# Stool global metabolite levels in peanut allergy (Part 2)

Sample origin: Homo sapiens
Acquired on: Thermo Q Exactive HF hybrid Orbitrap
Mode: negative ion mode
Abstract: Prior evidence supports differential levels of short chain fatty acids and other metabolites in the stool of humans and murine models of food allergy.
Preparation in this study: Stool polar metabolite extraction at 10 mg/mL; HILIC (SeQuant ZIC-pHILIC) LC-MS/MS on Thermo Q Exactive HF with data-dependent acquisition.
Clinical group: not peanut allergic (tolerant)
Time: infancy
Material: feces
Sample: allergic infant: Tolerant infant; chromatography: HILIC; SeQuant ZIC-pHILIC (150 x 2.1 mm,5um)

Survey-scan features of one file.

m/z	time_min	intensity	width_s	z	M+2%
83.0127	0.13	5.0e4	12	-	-
124.0007	0.13	4.9e4	8	-	-
139.0505	0.13	4.8e4	10	-	-
228.1711	0.13	4.6e4	8	-	-
118.0500	0.13	4.5e4	10	-	-
137.0230	0.13	4.5e4	11	-	-
151.0607	0.13	4.4e4	9	-	-
202.0715	0.13	4.3e4	10	-	-
137.0348	0.13	4.2e4	6	-	-
295.2277	0.13	4.1e4	8	-	-
95.0241	0.13	4.0e4	6	-	-
136.0388	0.13	3.8e4	6	-	-
104.9990	0.13	3.8e4	4	-	-
207.0867	0.13	3.8e4	6	-	-
171.1384	0.15	1.8e5	24	-	-
71.0127	0.15	1.5e5	12	-	-
74.0236	0.15	1.4e5	11	-	-
146.0240	0.15	1.3e5	8	-	-
128.0709	0.15	1.2e5	12	-	-
199.1697	0.15	1.1e5	15	-	-
122.0241	0.15	1.0e5	11	-	-
129.0914	0.15	1.0e5	11	-	-
233.1544	0.15	1.0e5	20	-	-
199.0758	0.15	7.7e4	9	-	-
152.0818	0.15	7.2e4	11	-	-
85.9985	0.15	6.9e4	8	-	-
227.2010	0.15	5.8e4	19	-	-
136.0396	0.15	5.4e4	11	-	-
171.0196	0.15	5.1e4	8	-	-
156.0661	0.15	4.8e4	17	-	-
241.2169	0.15	4.6e4	11	-	-
162.0191	0.15	4.5e4	12	-	-
178.0865	0.15	4.4e4	9	-	-
97.0284	0.15	4.2e4	10	-	-
183.1127	0.15	3.9e4	9	-	-
96.9687	0.18	1.6e5	40	-	-
234.1690	0.18	6.2e4	34	-	-
122.9667	0.18	5.8e4	8	-	-
92.0204	0.18	4.9e4	13	-	-
84.9896	0.18	4.4e4	11	-	-
